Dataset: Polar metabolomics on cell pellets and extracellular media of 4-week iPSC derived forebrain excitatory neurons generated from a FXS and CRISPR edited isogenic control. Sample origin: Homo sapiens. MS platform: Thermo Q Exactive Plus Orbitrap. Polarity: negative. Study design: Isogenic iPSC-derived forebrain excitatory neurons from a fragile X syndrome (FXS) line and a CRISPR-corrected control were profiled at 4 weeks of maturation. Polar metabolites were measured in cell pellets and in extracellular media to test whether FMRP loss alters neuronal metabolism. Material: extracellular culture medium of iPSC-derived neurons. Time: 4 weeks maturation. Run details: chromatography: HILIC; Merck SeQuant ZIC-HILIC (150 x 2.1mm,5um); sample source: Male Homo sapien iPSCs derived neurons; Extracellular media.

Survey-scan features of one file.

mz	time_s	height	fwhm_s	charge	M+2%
106.040	8	8.4e6	9	-	-
107.035	8	3.9e6	12	-	-
130.086	24	1.2e6	23	-	-
106.040	30	1.0e7	6	-	-
91.029	31	1.7e6	15	-	-
166.054	36	1.0e6	12	-	-
166.054	47	1.1e6	30	-	-
106.040	49	1.6e7	7	-	-
105.045	49	1.5e6	41	1	-
106.040	53	1.4e7	7	-	-
106.040	65	1.6e7	9	-	-
106.040	69	1.8e7	6	-	-
91.029	69	3.1e6	38	-	-
92.024	69	1.9e6	97	1	-
90.008	69	1.0e6	64	-	-
81.044	70	1.4e6	57	1	-
82.040	70	1.3e6	100	-	-
106.040	76	1.9e7	6	-	-
107.035	79	8.1e6	89	-	-
83.024	79	5.2e6	33	-	-
109.040	79	4.7e6	93	1	-
132.056	79	4.7e6	97	1	2
145.051	79	3.9e6	33	1	5
91.029	79	3.3e6	22	1	-
131.035	79	2.6e6	29	1	22
120.056	79	2.3e6	65	1	4
130.040	79	2.2e6	33	1	8
118.040	79	2.0e6	39	1	-
171.067	79	2.0e6	33	1	-
134.035	79	1.9e6	39	1	-
105.045	79	1.9e6	39	-	-
148.051	79	1.9e6	39	1	-
157.051	79	1.9e6	29	-	-
121.051	79	1.6e6	104	1	-
136.051	79	1.5e6	22	1	-
123.055	79	1.5e6	100	1	-
133.051	79	1.5e6	67	1	-
150.066	79	1.5e6	114	1	-
122.035	79	1.3e6	39	-	-
159.067	79	1.3e6	51	-	-
